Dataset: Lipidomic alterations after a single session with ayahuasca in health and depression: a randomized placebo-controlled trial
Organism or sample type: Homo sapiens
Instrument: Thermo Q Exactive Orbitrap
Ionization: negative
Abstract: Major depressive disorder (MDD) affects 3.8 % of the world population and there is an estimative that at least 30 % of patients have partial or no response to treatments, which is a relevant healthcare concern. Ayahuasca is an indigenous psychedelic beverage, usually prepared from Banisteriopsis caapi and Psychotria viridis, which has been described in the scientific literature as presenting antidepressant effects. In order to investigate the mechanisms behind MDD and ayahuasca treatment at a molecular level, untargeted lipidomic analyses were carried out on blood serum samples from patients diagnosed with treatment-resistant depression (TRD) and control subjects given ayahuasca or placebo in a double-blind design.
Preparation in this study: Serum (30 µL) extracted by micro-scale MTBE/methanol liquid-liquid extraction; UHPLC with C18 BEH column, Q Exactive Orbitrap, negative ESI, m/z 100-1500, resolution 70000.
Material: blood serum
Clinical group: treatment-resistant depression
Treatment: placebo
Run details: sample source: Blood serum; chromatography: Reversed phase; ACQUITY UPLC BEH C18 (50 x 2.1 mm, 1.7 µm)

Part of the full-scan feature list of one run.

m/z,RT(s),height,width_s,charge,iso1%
183.016,47,1.0e5,4,-,-
217.072,47,8.8e4,7,-,-
239.092,47,8.7e4,4,-,-
384.718,47,8.2e4,3,-,-
274.897,47,8.1e4,6,-,-
213.077,47,7.8e4,15,-,-
319.140,47,7.3e4,10,-,-
575.270,47,7.3e4,4,-,-
197.082,47,7.2e4,8,-,-
303.145,47,6.7e4,8,-,-
444.863,48,4.2e5,4,-,-
178.963,48,4.0e5,7,-,-
182.032,48,3.7e5,4,-,-
412.874,48,3.5e5,4,-,-
269.901,48,2.2e5,2,-,-
295.920,48,2.0e5,2,-,-
141.061,48,2.0e5,10,-,-
171.066,48,2.0e5,4,-,-
445.208,48,2.0e5,4,-,-
230.916,48,1.6e5,7,-,-
198.975,48,1.6e5,4,-,-
290.883,48,1.6e5,5,-,-
140.971,48,1.4e5,12,-,-
301.129,48,8.6e4,13,-,-
301.165,48,7.4e4,34,-,-
348.875,48,4.0e5,3,-,-
185.082,48,3.3e5,8,-,-
315.145,48,2.5e5,6,-,-
380.033,48,2.5e5,6,-,-
251.998,48,2.3e5,3,-,-
267.124,48,1.8e5,5,-,-
258.904,48,1.2e5,5,-,-
350.850,48,1.2e5,9,-,-
372.886,48,1.1e5,11,-,-
261.134,48,7.1e4,15,-,-
141.011,49,4.3e5,8,-,-
213.013,49,3.2e5,4,-,-
282.948,49,2.2e5,10,-,-
135.045,49,2.1e5,10,-,-
291.008,49,1.9e5,33,-,-
140.913,49,1.5e5,23,-,-
142.910,49,1.1e5,13,-,-
362.982,49,8.6e4,10,-,-
255.124,49,8.3e4,40,-,-
401.218,49,8.0e4,59,-,-
210.038,49,6.7e4,3,-,-
159.102,50,1.3e5,6,-,-
131.071,50,1.3e5,15,-,-
149.061,50,1.3e5,8,-,-
103.040,50,1.2e5,8,-,-
173.118,50,1.1e5,21,-,-
211.097,50,9.1e4,7,-,-
185.044,50,8.4e4,8,-,-
125.900,51,1.3e5,4,-,-
373.010,51,1.0e5,27,-,-
263.012,51,9.9e4,10,-,-
449.098,51,8.9e4,30,-,-
141.034,51,7.0e4,7,-,-
141.028,51,7.0e4,5,-,-
227.053,51,6.7e4,7,-,-
117.056,51,2.3e5,7,-,-
146.046,52,3.2e5,7,-,-
311.140,52,1.8e5,5,-,-
165.092,52,1.3e5,4,-,-
309.171,52,1.3e5,7,-,-
163.076,52,1.3e5,8,-,-
146.971,52,1.1e5,7,-,-
382.915,52,7.2e4,13,-,-
221.155,53,2.4e5,4,-,-
215.129,53,1.6e5,7,-,-
181.009,53,1.4e5,30,-,-
345.015,53,1.1e5,16,-,-
145.087,53,9.7e4,39,-,-
449.150,53,9.7e4,5,-,-
257.052,53,9.1e4,7,-,-
352.929,53,8.7e4,7,-,-
275.971,53,7.9e4,10,-,-
457.182,53,7.6e4,3,-,-
375.166,53,7.5e4,18,-,-
463.012,53,6.7e4,53,-,-
269.131,54,4.2e5,4,1,23
236.105,54,4.2e5,4,-,-
378.153,54,2.0e5,4,-,-
144.028,54,2.0e5,6,-,-
220.146,54,1.3e5,4,-,-
440.949,54,1.2e5,30,-,-
351.134,54,8.5e4,3,-,-
172.965,54,8.2e4,4,-,-
543.284,54,6.8e4,7,-,-
239.129,54,3.6e5,5,-,-
358.945,54,2.8e5,33,-,-
146.983,54,2.2e5,6,-,-
262.990,54,2.1e5,8,-,-
306.026,54,2.0e5,24,-,-
141.063,54,1.8e5,7,-,-
297.008,54,1.3e5,40,-,-
201.038,54,1.3e5,4,-,-
195.139,54,1.0e5,9,-,-
148.980,54,8.7e4,8,-,-
388.029,54,7.5e4,29,-,-
276.968,54,7.0e4,9,-,-
315.181,54,6.9e4,8,-,-
340.966,54,6.7e4,10,-,-
151.026,55,3.3e5,4,-,-
300.912,55,9.4e4,64,-,-
168.029,55,8.6e4,16,-,-
572.805,56,8.9e4,13,-,-
327.000,56,7.7e4,24,-,-
418.967,57,2.0e5,30,-,-
340.125,57,1.5e5,4,-,-
616.823,57,7.6e4,37,-,-
116.080,57,6.7e4,11,-,-
113.024,57,4.2e5,5,-,-
119.035,57,4.2e5,4,-,-
101.024,57,2.7e5,5,-,-
279.039,57,2.2e5,5,-,-
306.058,57,1.7e5,4,-,-
400.146,57,1.5e5,4,-,-
221.067,57,1.2e5,10,-,-
378.058,57,9.1e4,24,-,-
263.018,57,8.2e4,4,-,-
456.843,57,7.4e4,13,-,-
336.893,57,6.9e4,3,-,-
293.049,57,6.9e4,5,-,-
239.077,58,4.1e5,4,-,-
199.038,58,3.5e5,5,-,-
143.035,58,3.1e5,5,-,-
140.972,58,2.3e5,18,-,-
243.062,58,2.0e5,5,-,-
163.061,58,1.8e5,5,-,-
131.035,58,1.5e5,5,-,-
225.111,58,1.5e5,4,-,-
201.035,58,1.3e5,4,-,-
321.080,58,1.2e5,4,-,-
149.045,58,1.1e5,5,-,-
319.034,58,8.5e4,24,-,-
209.067,58,7.6e4,14,-,-
199.053,58,7.0e4,18,-,-
265.148,59,3.1e5,6,-,-
556.857,59,1.5e5,24,-,-
206.010,59,1.2e5,4,-,-
277.181,59,1.0e5,7,-,-
225.062,59,7.3e4,4,-,-
475.853,59,6.8e4,24,-,-
381.009,59,2.9e5,28,-,-
208.985,59,2.5e5,4,-,-
467.192,60,2.0e5,5,-,-
469.029,60,1.4e5,21,-,-
311.223,60,9.5e4,4,-,-
474.908,60,8.9e4,29,-,-
135.031,61,3.5e5,4,-,-
217.048,61,1.9e5,5,-,-
181.072,61,1.7e5,6,-,-
407.171,61,1.5e5,3,-,-
500.916,61,1.0e5,24,-,-
433.208,61,9.9e4,7,-,-
140.986,61,8.2e4,25,-,-
219.045,61,7.7e4,4,-,-
416.884,61,7.2e4,31,-,-
168.999,61,6.9e4,35,-,-
151.040,62,2.8e5,12,-,-
169.123,62,2.0e5,6,-,-
144.028,62,1.4e5,4,-,-
125.900,62,1.3e5,9,-,-
136.017,62,1.2e5,7,-,-
449.254,62,8.4e4,5,-,-
141.028,62,7.8e4,19,-,-
300.009,62,7.8e4,16,-,-
171.066,62,7.7e4,27,-,-
287.044,62,7.6e4,20,-,-
277.108,62,2.7e5,5,-,-
418.913,62,2.5e5,33,-,-
517.205,62,1.3e5,2,-,-
128.005,62,8.4e4,25,-,-
172.950,62,7.8e4,18,-,-
301.144,62,7.6e4,6,-,-
337.965,62,6.9e4,15,-,-
297.134,63,4.1e5,5,1,20
375.181,63,3.4e5,5,-,-
141.061,63,2.2e5,16,-,-
474.854,63,2.0e5,67,-,-
478.934,63,1.8e5,32,-,-
333.111,63,1.5e5,5,-,-
357.155,64,2.0e5,4,-,-
487.305,64,1.0e5,5,-,-
294.942,64,7.5e4,16,-,-
339.290,64,7.3e4,18,-,-
453.168,65,2.6e5,10,-,-
144.045,65,2.2e5,8,-,-
514.324,65,2.0e5,5,-,-
146.971,65,1.4e5,7,-,-
455.165,65,1.2e5,4,-,-
393.171,65,1.2e5,9,-,-
396.146,65,1.1e5,7,-,-
241.181,65,8.4e4,52,-,-
146.025,65,2.3e5,11,-,-
112.052,65,1.8e5,4,-,-
480.188,65,1.4e5,4,-,-
463.197,65,9.8e4,4,-,-
183.139,65,9.2e4,7,-,-
